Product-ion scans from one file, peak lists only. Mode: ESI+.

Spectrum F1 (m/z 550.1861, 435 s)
strong (>30%): 448.154 463.035 411.726 147.914 111.944 105.070

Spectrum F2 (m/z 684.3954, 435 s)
strong (>30%): 312.265 515.087 193.314 72.907 86.609 107.614 80.481

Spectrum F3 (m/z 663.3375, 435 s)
strong (>30%): 403.348 80.750 167.018 158.395

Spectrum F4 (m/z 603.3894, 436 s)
strong (>30%): 197.750 65.475 74.085 203.082

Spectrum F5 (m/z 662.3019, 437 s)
strong (>30%): 97.028 142.463
medium (5-30%): 516.111 543.378

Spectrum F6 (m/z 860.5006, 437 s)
strong (>30%): 132.066 91.054 326.128 105.044 239.177 456.489

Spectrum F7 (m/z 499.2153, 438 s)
strong (>30%): 347.096 146.352 296.395

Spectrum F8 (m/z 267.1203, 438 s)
strong (>30%): 267.120
medium (5-30%): 178.889 94.938 92.936 216.159 156.109

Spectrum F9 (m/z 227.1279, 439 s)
strong (>30%): 67.055 55.070 211.949 143.095

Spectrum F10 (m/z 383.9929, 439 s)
strong (>30%): 234.969 206.974 142.036 150.985 354.992 290.191

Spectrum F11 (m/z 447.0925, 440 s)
strong (>30%): 177.055 117.034 100.878 162.276 61.492

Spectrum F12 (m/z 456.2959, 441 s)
strong (>30%): 283.207 91.054 93.070 265.194

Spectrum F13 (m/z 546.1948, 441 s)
strong (>30%): 546.196
medium (5-30%): 415.129 109.060 126.876 132.093 268.068

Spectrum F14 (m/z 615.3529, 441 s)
strong (>30%): 505.716 102.927 65.156 97.001 128.776 90.851

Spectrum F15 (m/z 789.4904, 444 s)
strong (>30%): 297.256 631.858 515.534 179.904

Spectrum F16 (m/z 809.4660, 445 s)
strong (>30%): 809.466
medium (5-30%): 168.325
weak (<5%): 150.768 102.247

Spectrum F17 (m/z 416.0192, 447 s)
strong (>30%): 72.831 51.628 87.099 138.560 88.401 351.898 73.698 125.017

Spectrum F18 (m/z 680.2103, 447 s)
strong (>30%): 336.121 622.839 242.277 164.083

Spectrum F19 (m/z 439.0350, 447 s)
strong (>30%): 338.995 194.974 234.969
medium (5-30%): 163.040 340.003 123.045 221.044 252.981 312.007 321.993 212.984 135.044 217.989 206.974 55.935 231.900 275.971 313.091 257.981 218.908 57.081

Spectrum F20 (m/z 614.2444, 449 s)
strong (>30%): 97.029
medium (5-30%): 86.728 380.974

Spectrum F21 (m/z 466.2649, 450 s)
strong (>30%): 81.070 69.034 422.701 300.080 116.127 222.743

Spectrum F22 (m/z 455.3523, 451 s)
strong (>30%): 293.652 248.817 157.616 220.374 226.702 245.985 257.193 62.366 235.520

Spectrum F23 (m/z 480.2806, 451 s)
strong (>30%): 85.028 71.049 81.070 61.912 129.055
medium (5-30%): 96.012 145.126

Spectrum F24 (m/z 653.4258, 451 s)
strong (>30%): 139.826 126.460 81.325 248.755 166.672

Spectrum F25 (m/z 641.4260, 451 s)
strong (>30%): 252.746 554.798 230.094 617.747 186.098 216.937 503.366 621.889 572.571 388.398 421.942 138.989 591.802 73.091 91.096 185.217 193.247 248.162 73.086 494.270 96.135 433.994 266.759 70.975 73.020 263.317 433.321 224.082

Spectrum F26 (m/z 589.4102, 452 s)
strong (>30%): 272.965 102.611 98.070 117.162 71.358 79.499 401.645 80.084

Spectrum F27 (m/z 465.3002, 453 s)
strong (>30%): 334.834 79.054 158.921 178.854

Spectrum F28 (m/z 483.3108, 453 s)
strong (>30%): 150.193 226.406 178.407 191.616 194.425 348.898 94.214 382.121 79.182

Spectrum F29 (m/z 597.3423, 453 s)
strong (>30%): 110.544 67.851 234.719 286.220

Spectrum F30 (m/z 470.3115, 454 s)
strong (>30%): 265.195 77.964 66.900 120.015

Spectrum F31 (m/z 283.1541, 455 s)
strong (>30%): 163.111 135.117 93.070 95.086 91.054 227.128

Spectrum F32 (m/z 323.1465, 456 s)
strong (>30%): 323.146 153.170 150.475 51.510 141.509

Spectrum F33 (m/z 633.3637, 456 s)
strong (>30%): 191.092 83.747 189.323 88.788 121.079 196.943 68.719

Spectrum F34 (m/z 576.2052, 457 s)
strong (>30%): 347.093 121.157 131.630 199.407 72.534 233.682 305.520

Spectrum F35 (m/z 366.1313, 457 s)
strong (>30%): 366.134 51.494 164.554 270.514 235.546 255.021

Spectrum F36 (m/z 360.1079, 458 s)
strong (>30%): 177.055 145.029 108.045 117.034 163.039 179.815
medium (5-30%): 129.012 162.080 267.289

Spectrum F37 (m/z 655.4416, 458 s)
strong (>30%): 567.559 448.669 292.025 298.324 99.116 101.968 109.101 210.039

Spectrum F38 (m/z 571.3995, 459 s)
strong (>30%): 73.028 444.855 96.976 262.890 406.893

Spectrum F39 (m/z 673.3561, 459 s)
strong (>30%): 673.358
medium (5-30%): 131.127 157.048 217.763 77.956 429.065 539.290

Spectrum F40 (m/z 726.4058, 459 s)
strong (>30%): 461.946 619.966 272.125 293.875

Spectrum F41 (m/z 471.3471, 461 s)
strong (>30%): 59.340 63.473 60.780 91.656 118.672 90.302 193.391

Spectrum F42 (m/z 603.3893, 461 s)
strong (>30%): 73.028 89.073 109.007 90.959 102.099

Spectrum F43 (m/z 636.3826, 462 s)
strong (>30%): 71.995 116.794 213.318

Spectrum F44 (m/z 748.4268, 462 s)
strong (>30%): 97.029 125.097 201.039 115.039 295.765 127.858 308.981 161.175

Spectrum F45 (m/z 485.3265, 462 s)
strong (>30%): 105.070 94.153 93.070 160.694

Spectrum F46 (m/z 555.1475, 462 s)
strong (>30%): 177.055 113.464 130.086 90.156 282.240

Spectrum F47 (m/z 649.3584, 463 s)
strong (>30%): 160.423 106.571 430.376 73.029 190.745 98.382 101.122 77.308 277.384

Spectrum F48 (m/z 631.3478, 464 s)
strong (>30%): 119.085 73.028 189.128 68.296 107.743 311.393 75.365

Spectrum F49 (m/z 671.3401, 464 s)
strong (>30%): 671.339
medium (5-30%): 638.281 655.917
weak (<5%): 158.109

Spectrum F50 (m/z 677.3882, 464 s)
strong (>30%): 677.388 659.379
medium (5-30%): 126.382 87.127 89.690 115.361

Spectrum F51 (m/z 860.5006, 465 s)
strong (>30%): 453.338 531.332 298.254 127.833
